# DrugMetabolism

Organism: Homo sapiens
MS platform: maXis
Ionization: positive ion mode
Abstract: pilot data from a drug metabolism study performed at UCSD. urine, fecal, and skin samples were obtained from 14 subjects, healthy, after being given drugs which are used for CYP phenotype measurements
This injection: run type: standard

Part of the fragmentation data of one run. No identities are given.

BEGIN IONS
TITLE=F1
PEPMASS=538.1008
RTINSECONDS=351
223.062 999
225.043 496
281.297 256
299.306 230
489.802 214
371.104 158
227.041 155
381.805 151
519.525 141
224.063 131
END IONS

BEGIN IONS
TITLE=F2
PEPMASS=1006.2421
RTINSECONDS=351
1004.244 999
1003.241 920
1006.240 573
373.101 55
1002.283 36
355.069 30
371.102 30
448.121 28
447.121 25
431.087 24
END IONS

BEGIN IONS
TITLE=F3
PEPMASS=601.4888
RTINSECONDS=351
601.485 999
229.000 150
213.005 148
267.084 137
198.992 96
214.992 92
198.013 83
232.992 81
283.075 73
157.126 69
END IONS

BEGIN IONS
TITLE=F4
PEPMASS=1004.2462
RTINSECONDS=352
1004.245 999
373.100 233
371.102 212
355.070 194
372.104 156
357.070 140
356.069 112
447.122 99
1001.287 99
431.088 87
END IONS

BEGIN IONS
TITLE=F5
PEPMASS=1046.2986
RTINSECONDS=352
371.102 999
355.070 887
429.091 565
299.061 525
356.070 507
372.102 492
373.099 444
430.090 434
357.068 401
445.119 379
END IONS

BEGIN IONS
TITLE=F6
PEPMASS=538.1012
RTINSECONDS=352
223.065 999
225.043 303
224.060 233
299.307 177
282.284 166
490.813 111
426.799 102
297.085 93
471.801 80
477.442 75
END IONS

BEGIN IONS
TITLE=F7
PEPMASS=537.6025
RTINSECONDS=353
223.060 999
225.039 230
381.803 187
282.278 177
224.061 115
299.306 109
356.068 107
299.057 103
226.891 93
489.797 81
END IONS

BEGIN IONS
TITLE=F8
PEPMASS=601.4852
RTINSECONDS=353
601.488 999
228.998 103
198.992 98
197.008 85
194.997 83
230.999 75
213.006 73
267.083 73
214.996 66
196.068 51
END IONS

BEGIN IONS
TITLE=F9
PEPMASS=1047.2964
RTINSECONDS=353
371.100 999
355.070 688
373.101 637
372.102 527
431.088 517
429.089 508
356.069 508
357.068 480
299.061 471
430.091 460
END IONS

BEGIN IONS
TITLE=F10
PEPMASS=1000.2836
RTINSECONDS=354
371.101 999
355.071 867
445.120 380
299.061 364
429.090 361
372.103 354
359.031 288
373.095 237
356.073 212
446.120 205
END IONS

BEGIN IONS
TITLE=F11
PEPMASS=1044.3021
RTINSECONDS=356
371.101 999
355.069 849
429.088 614
445.122 524
299.062 496
372.102 364
503.107 356
359.029 287
356.072 285
430.089 260
END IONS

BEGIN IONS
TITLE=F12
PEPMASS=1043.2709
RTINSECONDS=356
371.101 999
355.070 864
429.090 650
445.121 525
503.108 367
299.062 352
372.102 327
359.030 261
430.092 260
446.122 251
END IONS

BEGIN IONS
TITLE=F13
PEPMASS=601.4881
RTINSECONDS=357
601.487 999
213.005 128
228.999 96
247.016 90
214.984 88
198.013 66
198.983 65
283.088 61
180.974 51
281.103 50
END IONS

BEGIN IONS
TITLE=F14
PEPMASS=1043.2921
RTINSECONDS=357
371.101 999
355.071 886
429.089 612
445.121 475
299.061 440
372.103 364
503.107 358
359.028 295
430.089 293
356.070 255
END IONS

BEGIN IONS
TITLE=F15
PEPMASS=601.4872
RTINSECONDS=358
601.487 999
228.999 213
281.104 124
213.004 116
197.013 105
198.990 86
247.025 83
231.016 70
249.020 50
217.002 48
END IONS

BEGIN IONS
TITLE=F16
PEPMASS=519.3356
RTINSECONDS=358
459.301 999
347.177 812
403.239 655
460.306 297
291.113 205
404.241 203
223.065 198
348.180 180
225.040 138
235.050 113
END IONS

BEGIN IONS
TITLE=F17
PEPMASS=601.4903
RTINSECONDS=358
601.487 999
197.010 157
228.999 136
281.109 90
213.003 84
214.982 74
284.089 62
210.993 52
111.060 44
598.560 44
END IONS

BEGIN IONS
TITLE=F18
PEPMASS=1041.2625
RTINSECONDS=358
371.101 999
355.070 930
429.089 651
445.121 545
299.062 517
359.030 360
372.103 341
503.108 308
356.071 304
430.089 288
END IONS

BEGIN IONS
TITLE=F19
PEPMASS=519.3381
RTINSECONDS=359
459.303 999
403.238 901
347.175 794
460.301 385
348.184 285
225.039 250
223.062 243
291.115 146
404.246 112
461.307 90
END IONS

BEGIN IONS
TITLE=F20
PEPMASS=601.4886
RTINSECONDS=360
601.487 999
229.001 108
268.093 70
213.009 58
101.065 41
283.088 41
347.051 41
232.993 40
435.307 34
196.970 32
END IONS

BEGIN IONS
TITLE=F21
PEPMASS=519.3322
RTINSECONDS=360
459.309 999
347.177 773
223.062 622
403.245 470
225.044 447
348.181 399
460.306 294
299.063 198
224.064 164
415.048 150
END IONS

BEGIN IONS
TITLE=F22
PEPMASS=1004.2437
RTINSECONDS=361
1004.241 999
371.103 292
372.103 231
373.101 224
447.119 197
356.070 174
355.070 169
445.119 152
357.070 148
430.089 118
END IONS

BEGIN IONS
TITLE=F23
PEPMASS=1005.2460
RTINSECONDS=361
1003.243 999
1005.246 857
372.103 142
373.097 137
371.100 136
356.070 111
357.066 102
355.069 97
1001.283 93
447.119 90
END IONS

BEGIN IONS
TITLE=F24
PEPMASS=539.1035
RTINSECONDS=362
223.064 999
537.539 538
282.277 286
299.308 264
283.283 255
224.064 247
281.295 197
226.046 156
225.049 149
507.818 144
END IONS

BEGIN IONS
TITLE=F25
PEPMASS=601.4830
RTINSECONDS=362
601.486 999
267.092 93
213.003 90
281.110 64
229.002 60
232.993 55
214.986 51
198.990 45
210.992 41
194.995 40
END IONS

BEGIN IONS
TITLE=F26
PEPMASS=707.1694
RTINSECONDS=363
707.170 999
373.102 138
372.102 62
355.070 54
357.073 54
371.100 47
223.061 45
431.079 44
446.117 39
447.116 38
END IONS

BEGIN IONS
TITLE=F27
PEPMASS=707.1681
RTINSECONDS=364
707.168 999
373.099 73
355.066 72
357.063 54
359.032 53
430.091 41
447.115 39
223.063 37
432.087 36
431.080 34
END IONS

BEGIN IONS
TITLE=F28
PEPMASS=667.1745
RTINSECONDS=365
429.091 999
359.030 649
355.067 607
664.456 263
607.396 254
239.101 225
360.026 225
286.008 193
449.095 177
430.084 170
END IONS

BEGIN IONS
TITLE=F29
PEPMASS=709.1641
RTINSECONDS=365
707.165 999
709.163 380
688.693 96
292.299 70
690.696 66
252.257 60
287.004 58
229.043 56
665.940 56
264.269 54
END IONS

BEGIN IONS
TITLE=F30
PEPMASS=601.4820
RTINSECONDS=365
601.490 999
229.001 82
232.997 66
435.280 58
179.000 49
281.098 47
197.010 44
214.985 40
205.123 33
282.106 31
END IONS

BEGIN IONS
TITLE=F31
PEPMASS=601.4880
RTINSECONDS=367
601.484 999
229.001 136
213.001 76
214.985 76
267.086 69
351.183 58
282.106 58
281.108 57
197.010 52
247.012 46
END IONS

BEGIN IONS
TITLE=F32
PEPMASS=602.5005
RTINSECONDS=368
213.007 999
197.008 896
247.009 817
281.108 403
232.997 363
267.090 335
194.995 324
283.088 295
178.996 267
228.998 255
END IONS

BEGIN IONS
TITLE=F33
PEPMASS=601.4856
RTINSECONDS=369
601.486 999
228.999 151
197.012 102
213.003 91
229.999 91
214.000 79
214.983 76
232.992 76
198.997 69
247.011 64
END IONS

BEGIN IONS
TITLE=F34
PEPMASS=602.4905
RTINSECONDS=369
602.491 999
213.000 178
228.996 121
197.012 108
214.982 97
247.008 92
231.016 85
230.993 78
281.101 78
198.987 74
END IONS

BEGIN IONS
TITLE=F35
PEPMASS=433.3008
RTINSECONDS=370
433.299 999
229.003 214
281.108 154
213.005 129
267.085 110
230.993 83
247.009 77
269.086 77
351.156 68
197.007 67
END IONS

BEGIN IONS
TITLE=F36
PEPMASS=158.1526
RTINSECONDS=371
158.149 999
115.959 190
106.992 115
133.977 108
151.981 88
83.081 79
131.972 79
138.930 75
102.088 65
END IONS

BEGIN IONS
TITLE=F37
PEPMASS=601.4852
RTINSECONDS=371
601.486 999
213.004 143
228.998 95
281.109 91
197.008 76
232.998 72
194.993 61
247.009 55
267.088 55
214.981 55
END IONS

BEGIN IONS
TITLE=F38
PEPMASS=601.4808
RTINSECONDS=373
601.488 999
247.011 91
229.004 80
195.000 79
197.007 70
213.002 45
281.106 45
230.003 35
210.994 34
215.017 31
END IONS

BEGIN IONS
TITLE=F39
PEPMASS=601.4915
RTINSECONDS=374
601.487 999
247.014 136
213.005 71
281.104 67
267.094 53
197.009 53
228.997 46
198.990 38
180.975 31
249.009 31
END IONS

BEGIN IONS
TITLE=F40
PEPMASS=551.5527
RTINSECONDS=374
296.297 999
551.561 801
282.280 587
299.311 516
501.552 341
487.809 254
538.524 254
199.129 246
549.982 230
268.252 222
END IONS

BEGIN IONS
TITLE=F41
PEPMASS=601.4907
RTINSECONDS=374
601.487 999
197.010 121
283.082 47
281.104 43
247.014 39
229.002 38
214.992 37
231.007 32
164.978 32
249.010 32
END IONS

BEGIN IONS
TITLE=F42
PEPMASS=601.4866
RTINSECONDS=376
601.486 999
247.011 99
213.004 90
229.001 81
194.992 69
197.013 65
214.983 64
281.099 52
267.088 51
449.296 44
END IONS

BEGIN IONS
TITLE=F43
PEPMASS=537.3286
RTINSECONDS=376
365.170 999
282.279 881
489.804 857
477.295 677
421.234 624
507.816 496
366.168 437
381.800 364
283.280 347
299.306 330
END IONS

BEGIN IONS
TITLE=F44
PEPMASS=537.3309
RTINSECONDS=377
477.288 999
299.302 889
489.806 862
365.170 723
282.277 645
507.818 556
421.228 544
422.238 291
471.796 241
281.294 214
END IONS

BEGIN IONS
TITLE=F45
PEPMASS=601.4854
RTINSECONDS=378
601.487 999
229.002 91
197.010 61
213.010 53
248.011 49
283.085 42
124.081 38
231.018 36
247.013 36
196.974 26
END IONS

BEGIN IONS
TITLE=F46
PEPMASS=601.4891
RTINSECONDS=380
601.486 999
228.997 152
213.003 110
197.012 86
281.101 63
198.996 50
214.986 45
196.977 40
233.003 39
231.016 39
END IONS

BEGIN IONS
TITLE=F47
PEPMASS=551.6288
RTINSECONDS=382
551.634 999
295.295 86
298.347 69
299.304 65
221.114 41
249.010 36
296.303 36
309.021 36
313.322 36
282.308 32
END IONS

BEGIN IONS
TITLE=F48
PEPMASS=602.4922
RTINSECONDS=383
602.486 999
197.009 252
228.999 252
213.003 202
214.994 114
281.104 101
194.994 100
231.017 91
267.090 91
435.282 90
END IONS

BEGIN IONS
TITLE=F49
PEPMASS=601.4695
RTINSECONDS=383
229.003 999
213.006 696
210.988 607
197.013 594
215.002 443
247.011 367
248.010 360
281.101 335
256.108 310
182.984 304
END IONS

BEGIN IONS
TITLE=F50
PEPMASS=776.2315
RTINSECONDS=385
371.099 999
355.072 673
445.119 548
299.062 401
372.102 393
429.089 286
356.070 278
359.029 268
373.099 262
357.068 243
END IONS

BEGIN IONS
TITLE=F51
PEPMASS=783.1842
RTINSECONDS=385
781.184 999
783.188 870
374.110 136
223.064 126
301.053 120
358.065 112
506.113 99
357.089 92
357.067 89
372.100 85
END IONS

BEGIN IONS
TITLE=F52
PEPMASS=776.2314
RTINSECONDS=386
371.100 999
355.070 932
299.063 657
429.092 439
445.118 352
297.081 341
372.099 333
359.026 275
373.098 266
446.122 254
END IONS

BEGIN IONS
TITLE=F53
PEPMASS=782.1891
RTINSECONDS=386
782.188 999
372.105 381
373.099 331
299.057 272
357.069 222
447.120 157
446.128 155
361.032 153
223.061 148
448.124 148
END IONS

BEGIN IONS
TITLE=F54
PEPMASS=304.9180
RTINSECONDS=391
298.909 999
280.899 831
303.140 536
282.899 462
254.908 400
283.918 389
252.904 368
271.924 357
300.906 357
272.913 305
END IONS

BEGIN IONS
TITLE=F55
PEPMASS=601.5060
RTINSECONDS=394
213.005 999
228.999 899
267.093 340
214.985 332
281.105 332
198.990 280
197.011 276
211.988 272
180.981 264
283.073 260
END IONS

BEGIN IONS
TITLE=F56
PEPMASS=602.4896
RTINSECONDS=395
602.491 999
197.009 318
213.004 315
267.087 233
232.995 207
247.012 179
214.994 174
231.011 160
281.107 148
229.004 137
END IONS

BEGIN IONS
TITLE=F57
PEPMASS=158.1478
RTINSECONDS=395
158.150 999
115.965 153
133.965 123
135.966 72
102.089 62
151.986 52
148.948 50
74.931 34
END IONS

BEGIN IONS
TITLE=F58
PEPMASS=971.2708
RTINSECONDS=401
355.072 999
371.099 614
445.115 567
429.087 309
297.082 291
373.077 291
359.025 261
372.105 229
356.074 209
446.127 209
END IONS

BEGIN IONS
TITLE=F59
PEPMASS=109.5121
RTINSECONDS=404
97.005 999
106.009 373
END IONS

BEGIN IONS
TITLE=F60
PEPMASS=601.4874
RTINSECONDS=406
601.485 999
213.006 109
229.001 92
281.104 77
283.088 58
214.986 45
232.998 41
247.010 40
297.098 38
197.010 37
END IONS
